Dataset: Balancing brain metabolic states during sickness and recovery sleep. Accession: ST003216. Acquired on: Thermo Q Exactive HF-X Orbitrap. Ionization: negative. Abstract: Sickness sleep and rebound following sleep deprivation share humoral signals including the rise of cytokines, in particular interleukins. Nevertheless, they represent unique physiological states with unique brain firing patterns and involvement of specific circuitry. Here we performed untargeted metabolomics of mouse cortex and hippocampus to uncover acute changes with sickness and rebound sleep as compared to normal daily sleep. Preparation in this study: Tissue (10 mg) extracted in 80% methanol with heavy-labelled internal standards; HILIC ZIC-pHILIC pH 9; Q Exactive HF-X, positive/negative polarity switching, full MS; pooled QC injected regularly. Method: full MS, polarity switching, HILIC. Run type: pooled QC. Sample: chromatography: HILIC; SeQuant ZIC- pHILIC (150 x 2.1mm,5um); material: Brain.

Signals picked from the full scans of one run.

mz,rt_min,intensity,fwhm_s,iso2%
138.0195,4.35,3.5e6,6,-
315.0850,4.35,1.1e6,16,-
87.0451,4.37,4.2e6,16,-
255.2329,4.37,3.4e6,5,-
235.0393,4.37,3.2e5,17,-
112.0515,4.43,2.6e6,12,-
138.0195,4.44,3.4e6,7,-
85.0294,4.46,2.2e6,26,-
135.0629,4.52,6.4e5,16,-
354.1398,4.52,3.8e5,16,-
171.0427,4.52,3.1e5,4,-
255.2329,4.54,3.6e6,24,-
335.0791,4.54,8.2e5,21,-
155.0097,4.54,5.0e5,15,-
106.0409,4.56,3.9e6,12,-
69.0345,4.56,1.7e6,7,-
239.0399,4.56,1.2e6,19,-
135.0795,4.56,5.8e5,9,-
143.1076,4.58,3.8e6,12,-
85.0294,4.58,2.9e6,9,3
237.1244,4.58,2.7e6,128,-
278.1292,4.58,1.4e6,13,42
161.0625,4.58,5.4e5,20,-
171.0429,4.58,4.1e5,7,-
123.0216,4.58,4.0e5,17,-
116.9284,4.58,3.9e5,139,-
238.0435,4.58,3.8e5,16,-
71.0138,4.59,9.9e5,30,-
265.1478,4.59,9.3e5,126,-
423.1850,4.59,4.8e5,12,-
177.0224,4.59,4.6e5,13,-
126.9871,4.61,1.4e6,6,-
103.0400,4.61,9.0e5,32,-
181.0717,4.61,5.2e5,16,-
73.0294,4.63,2.9e6,7,-
179.0560,4.63,1.0e6,22,-
135.0784,4.63,7.9e5,12,-
79.9573,4.63,4.4e5,7,-
195.0873,4.63,3.6e5,16,-
157.1233,4.65,5.0e6,4,-
166.9935,4.65,1.3e6,15,-
147.0297,4.65,4.5e5,35,-
85.0294,4.67,3.0e6,59,-
253.1291,4.67,8.7e5,19,-
129.0385,4.67,8.3e5,17,-
135.0710,4.67,3.5e5,7,-
93.0345,4.71,4.7e6,9,-
78.9590,4.71,5.8e5,157,-
125.9906,4.71,4.6e5,16,-
387.1216,4.71,4.5e5,13,-
299.0075,4.71,3.4e5,16,-
101.0607,4.72,5.0e6,24,-
143.1076,4.72,4.1e6,11,-
84.0090,4.72,1.3e6,26,-
79.9573,4.72,5.9e5,7,-
123.0215,4.72,5.7e5,10,-
144.0301,4.72,5.3e5,34,-
106.9807,4.72,5.0e5,21,-
157.0869,4.72,4.2e5,288,-
74.9907,4.72,3.1e5,193,-
121.0294,4.74,4.6e6,24,-
136.0696,4.74,3.8e6,7,-
138.0195,4.74,3.7e6,20,-
135.0541,4.74,4.8e5,7,-
372.1046,4.74,4.4e5,21,-
96.9773,4.74,4.0e5,17,-
317.0181,4.76,5.5e5,17,-
135.0798,4.76,4.0e5,7,-
369.0607,4.78,3.3e6,17,3
73.0294,4.78,3.0e6,32,-
109.0406,4.78,1.7e6,26,-
91.0300,4.78,8.5e5,11,-
336.0790,4.78,7.4e5,23,13
145.0518,4.78,6.6e5,8,-
163.0625,4.78,5.9e5,11,-
454.1501,4.78,5.0e5,20,-
133.0519,4.78,4.7e5,8,-
150.0671,4.78,4.4e5,9,-
111.0562,4.78,3.8e5,14,-
82.0298,4.78,3.3e5,25,-
315.0027,4.80,4.2e5,28,-
134.0479,4.82,1.4e6,18,-
107.0362,4.82,1.2e6,9,-
132.0566,4.82,8.9e5,14,-
121.0518,4.82,5.9e5,7,-
136.0514,4.82,4.9e5,14,-
148.0515,4.82,4.7e5,8,-
134.0359,4.82,4.5e5,8,-
122.0358,4.82,4.1e5,7,-
124.9941,4.82,3.5e5,7,-
172.9577,4.82,3.0e5,5,-
147.0675,4.82,3.0e5,14,-
82.0410,4.84,5.6e5,12,-
135.0452,4.84,3.1e5,46,-
110.0246,4.86,7.5e5,19,51
143.1076,4.88,3.9e6,11,-
115.0399,4.88,1.1e6,138,-
119.0348,4.89,5.9e5,46,-
121.0294,4.91,4.7e6,9,-
174.0987,4.93,1.4e6,8,-
245.0777,4.93,4.8e5,17,-
164.0716,4.95,1.6e6,6,-
199.1702,4.99,1.2e6,80,-
329.0484,4.99,3.5e5,28,-
166.9936,5.01,1.3e6,43,-
174.0988,5.03,4.2e6,6,-
91.0300,5.04,1.1e6,7,-
120.0566,5.04,8.2e5,6,-
163.0625,5.04,6.4e5,11,-
145.0519,5.04,6.4e5,20,-
110.0359,5.04,5.9e5,8,-
130.0409,5.04,5.8e5,5,-
105.0457,5.04,5.0e5,7,-
147.0675,5.04,4.0e5,6,-
118.0410,5.04,3.9e5,7,-
131.0362,5.04,3.6e5,6,-
157.0520,5.04,3.4e5,15,-
159.0677,5.04,3.3e5,9,-
171.0677,5.04,3.2e5,8,-
186.0784,5.04,3.0e5,9,-
173.0954,5.06,5.3e5,5,-
147.0297,5.06,3.0e5,5,-
328.0451,5.10,2.6e6,30,-
135.9450,5.10,9.8e5,94,-
322.1142,5.10,4.8e5,32,-
93.0345,5.12,4.8e6,23,-
96.9695,5.12,2.0e6,30,-
346.1189,5.12,3.5e5,18,-
101.0607,5.14,4.6e6,9,-
143.1076,5.14,3.8e6,14,-
255.2329,5.14,3.4e6,98,-
193.0716,5.14,1.3e6,19,-
146.0458,5.16,2.0e6,36,-
91.0301,5.16,9.1e5,11,-
130.0408,5.16,4.6e5,7,-
75.0087,5.18,1.3e6,21,-
173.0955,5.20,1.2e6,8,-
121.0294,5.21,4.6e6,15,-
107.0362,5.21,1.2e6,14,-
132.0566,5.21,8.1e5,12,-
121.0518,5.21,5.8e5,9,-
82.0410,5.21,5.3e5,12,-
148.0515,5.21,4.8e5,12,-
163.0626,5.21,4.6e5,8,-
133.0519,5.21,3.7e5,11,-
150.0672,5.21,3.2e5,12,-
156.0752,5.23,3.6e5,16,-
101.0607,5.25,4.9e6,11,-
143.1076,5.25,3.8e6,15,-
138.0196,5.25,3.7e6,23,-
217.0829,5.25,2.1e6,33,-
151.0400,5.25,9.7e5,10,-
169.0869,5.25,3.5e5,379,-
124.9913,5.27,4.8e6,7,-
83.0251,5.27,1.4e6,24,-
189.0404,5.27,1.1e6,27,-
199.1702,5.27,1.1e6,343,-
76.9700,5.27,6.2e5,53,-
135.0662,5.33,2.2e6,9,-
124.9913,5.33,2.1e6,5,-
134.0471,5.33,1.5e6,20,-
94.9902,5.44,3.2e5,9,-
101.0607,5.46,4.5e6,17,-
138.0196,5.46,3.6e6,10,-
124.9913,5.48,7.8e5,20,-
135.0662,5.50,2.1e6,12,-
84.0090,5.50,1.3e6,41,-
107.0362,5.50,1.2e6,5,-
111.0087,5.50,9.0e5,122,-
132.0566,5.50,7.8e5,5,-
91.0301,5.50,6.2e5,5,-
99.0087,5.50,5.0e5,45,-
163.0625,5.50,4.9e5,6,-
82.0410,5.50,4.9e5,5,-
121.0518,5.50,4.7e5,11,-
145.0519,5.50,4.4e5,5,-
148.0515,5.50,4.1e5,5,-
134.0359,5.50,3.8e5,5,-
120.0566,5.50,3.8e5,5,-
133.0518,5.50,3.7e5,5,-
96.9695,5.52,2.0e6,14,-
235.0823,5.52,1.3e6,34,-
94.9901,5.52,3.2e5,8,-
93.0345,5.59,4.9e6,18,-
121.0294,5.59,4.6e6,19,-
219.1753,5.59,3.7e6,160,-
143.1076,5.59,3.7e6,10,-
129.0920,5.59,2.7e6,34,-
128.0352,5.61,4.8e6,6,-
187.0723,5.61,2.5e6,35,-
135.0662,5.67,1.6e6,8,-
85.0294,5.67,1.6e6,15,-
84.0090,5.67,1.2e6,6,-
78.9188,5.69,7.6e5,5,-
130.0872,5.69,7.1e5,8,-
123.0215,5.69,3.8e5,18,-
166.9935,5.70,1.3e6,6,-
94.9901,5.70,3.1e5,7,-
80.9167,5.76,1.6e6,8,-
123.0215,5.76,3.7e5,6,-
101.0607,5.78,4.4e6,10,-
174.9565,5.78,4.1e5,26,-
93.0345,5.80,4.3e6,10,-
252.9352,5.82,4.2e5,20,-
254.9332,5.82,3.6e5,23,-
142.9171,5.84,5.6e5,21,-
121.0294,5.87,4.6e6,52,-
143.1076,5.87,3.6e6,18,-
174.0406,5.87,2.2e6,135,-
96.9695,5.87,2.0e6,16,-
171.1389,5.87,1.9e6,220,-
78.9188,5.87,1.7e6,15,-
320.0919,5.87,3.9e5,19,-
80.9168,5.89,1.9e6,16,-
270.9458,5.89,1.5e6,23,99
85.0294,5.89,1.4e6,5,-
95.9801,5.89,8.0e5,139,-
140.9191,5.89,5.5e5,20,-
102.0559,5.93,7.3e5,11,-
101.0607,5.97,4.5e6,15,-
168.0500,5.97,7.8e5,187,-
76.9700,5.97,7.6e5,43,-
174.9565,5.97,5.5e5,16,-
132.0301,5.97,5.1e5,29,-
136.1010,5.97,4.8e5,14,-
147.0298,5.99,8.2e5,26,-
95.9801,5.99,8.1e5,10,-
178.0719,5.99,4.8e5,17,-
116.0716,5.99,3.9e5,20,-
264.1087,6.01,4.1e5,16,-
143.1076,6.02,3.6e6,8,-
155.0461,6.02,4.6e5,26,-
202.1083,6.02,3.7e5,16,-
138.0195,6.04,3.8e6,43,-
96.9695,6.04,2.2e6,12,-
169.0981,6.04,1.0e6,130,-
101.0243,6.04,9.3e5,57,-
123.0215,6.04,6.4e5,15,-
78.9590,6.04,4.9e5,11,-
166.9936,6.06,1.8e6,53,-
102.0559,6.08,8.4e5,9,-
121.0505,6.10,3.1e5,14,-
143.1076,6.14,3.7e6,9,-
123.0215,6.14,6.4e5,6,-
174.9565,6.14,5.9e5,6,-
129.0920,6.16,2.7e6,8,-
85.0294,6.21,1.5e6,18,-
173.0090,6.21,1.3e6,21,-
76.9700,6.21,8.0e5,12,-
105.0192,6.21,5.1e5,34,-
94.9901,6.21,3.6e5,21,-
152.9957,6.23,1.0e6,10,-
123.0216,6.23,6.5e5,12,-
190.0356,6.23,3.9e5,47,-
135.0312,6.25,2.5e6,6,-
151.0399,6.25,1.1e6,58,-
95.9801,6.25,9.0e5,10,-
173.0090,6.29,1.6e6,5,-
268.0708,6.29,3.8e5,12,-
143.1076,6.31,3.7e6,8,-
112.0515,6.31,1.2e6,16,-
478.1613,6.31,8.8e5,14,-
535.1545,6.31,4.2e5,9,-
93.0345,6.33,4.7e6,21,-
101.0607,6.33,4.6e6,29,-
106.0410,6.33,1.4e6,12,-
111.0087,6.33,1.1e6,15,-
449.0245,6.33,3.8e5,14,-
138.0196,6.34,3.6e6,15,-
85.0295,6.34,1.4e6,20,-
254.0153,6.34,5.0e5,38,-
148.0437,6.36,9.3e5,5,-
350.1092,6.36,3.2e5,27,-
102.0560,6.38,8.2e5,17,-
147.0298,6.40,1.7e6,16,-
84.0090,6.40,1.3e6,36,-
163.0612,6.40,1.2e6,5,-
170.9968,6.40,1.1e6,47,-
391.0647,6.40,7.2e5,26,-
78.9590,6.40,5.9e5,21,-
93.0345,6.42,4.7e6,17,-
143.1076,6.42,3.6e6,9,-
111.0087,6.42,1.2e6,7,-
76.9700,6.46,9.2e5,15,-
96.9773,6.46,6.8e5,101,-
78.9590,6.46,6.1e5,9,-
390.1340,6.48,9.5e5,8,-
123.0215,6.48,6.7e5,10,-
135.0451,6.48,3.3e5,103,-
154.0575,6.49,4.6e6,8,-
96.9696,6.49,4.3e6,6,-
163.0611,6.49,1.8e6,6,-
148.0437,6.51,2.5e6,14,-
112.0515,6.51,1.2e6,12,-
111.0087,6.51,9.8e5,11,-
76.9700,6.53,9.5e5,25,-
208.9857,6.55,1.4e6,6,-
95.9801,6.55,1.0e6,14,-
174.9565,6.55,9.9e5,7,-
152.9957,6.55,9.6e5,21,-
196.0648,6.57,8.2e5,6,-
115.0763,6.61,4.8e6,32,-
174.9565,6.61,1.1e6,5,-
93.0012,6.61,8.2e5,33,-
142.9985,6.61,6.1e5,33,-
222.0982,6.61,5.4e5,14,-
226.0123,6.61,4.5e5,11,-
98.9668,6.63,5.0e6,6,-
123.0212,6.63,6.6e5,9,-
159.0674,6.64,4.8e6,5,-
134.0360,6.64,4.8e6,5,-
130.0873,6.64,4.1e6,5,-
136.0515,6.64,3.9e6,5,-
134.8946,6.64,3.0e6,5,-
108.0204,6.64,2.7e6,5,-
189.0780,6.64,2.6e6,6,-
91.0301,6.64,2.6e6,7,-
89.0243,6.64,2.3e6,96,-
134.0471,6.64,2.0e6,5,-
187.0623,6.64,1.9e6,5,-
179.0569,6.64,1.9e6,5,-
135.0663,6.64,1.8e6,5,-
149.0467,6.64,1.7e6,8,-
173.0466,6.64,1.6e6,5,-
185.0829,6.64,1.6e6,5,-
201.0779,6.64,1.5e6,6,-
172.9578,6.64,1.5e6,5,-
161.0465,6.64,1.4e6,5,-
92.0254,6.64,1.4e6,5,-
83.0251,6.64,1.4e6,5,-
124.0515,6.64,1.3e6,5,-
112.0515,6.64,1.3e6,11,-
123.0563,6.64,1.3e6,5,-
85.0294,6.64,1.2e6,6,-
184.0626,6.64,1.1e6,5,-
121.0407,6.64,1.0e6,6,-
102.0559,6.64,1.0e6,19,-
111.0199,6.64,1.0e6,5,-
137.0355,6.64,9.4e5,5,-
136.8916,6.64,8.9e5,5,-
78.9590,6.64,7.6e5,28,-
110.0359,6.64,7.0e5,6,-
125.0356,6.64,6.6e5,8,-
230.1041,6.64,5.4e5,5,-
199.0621,6.64,5.3e5,10,-
155.0360,6.64,5.0e5,8,-
242.1041,6.64,4.9e5,5,-
113.0356,6.64,4.6e5,5,-
127.0512,6.64,4.6e5,8,-
237.0899,6.64,4.3e5,5,-
215.0933,6.64,4.3e5,5,-
185.0464,6.64,4.1e5,6,-
143.0350,6.64,3.7e5,27,-
110.0246,6.64,3.3e5,5,-
81.0458,6.64,3.3e5,11,-
154.9473,6.64,3.2e5,8,-
141.0200,6.64,3.1e5,6,-
111.0563,6.64,3.0e5,7,-
84.0090,6.68,1.2e6,8,-
372.9705,6.68,8.7e5,77,-
258.0748,6.68,5.3e5,12,-
173.0566,6.68,5.2e5,20,-
93.0345,6.70,4.2e6,27,-
111.0086,6.70,1.1e6,9,-
121.0293,6.72,4.3e6,17,-
143.1076,6.72,3.4e6,25,-
87.0451,6.74,3.4e6,19,-
165.0192,6.74,1.5e6,14,-
95.9801,6.74,1.0e6,38,-
92.9279,6.74,7.0e5,8,-
489.2387,6.74,4.5e5,9,-
142.9984,6.76,8.4e5,8,-
147.0298,6.78,2.2e6,23,-
94.9250,6.78,5.3e5,9,-
85.0294,6.80,1.3e6,10,-
145.0141,6.80,8.8e5,15,-
208.9345,6.81,3.0e6,11,-
187.0974,6.81,1.2e6,9,-
93.0450,6.81,3.5e5,8,-
203.0825,6.83,3.2e6,9,4
84.0090,6.83,1.2e6,14,-
242.0781,6.85,1.6e6,10,-
278.0547,6.87,1.2e6,9,32
111.0086,6.89,1.2e6,9,-
87.0087,6.93,1.8e6,42,-
239.0035,6.93,9.6e5,8,-
316.9806,6.93,4.4e5,12,-
334.9913,6.93,3.3e5,9,-
132.8677,6.95,4.8e5,32,-
212.0233,6.95,3.9e5,8,-
243.0620,6.96,2.8e6,10,-
196.0647,6.96,2.5e6,26,-
174.9565,6.96,1.6e6,21,-
94.9250,6.96,9.0e5,11,-
117.0192,6.96,8.2e5,129,-
189.0403,6.96,7.6e5,8,-
153.0304,6.96,3.7e5,10,-
258.0748,6.96,3.5e5,11,-
248.0540,6.98,1.9e6,28,-
256.0592,6.98,1.8e6,17,31
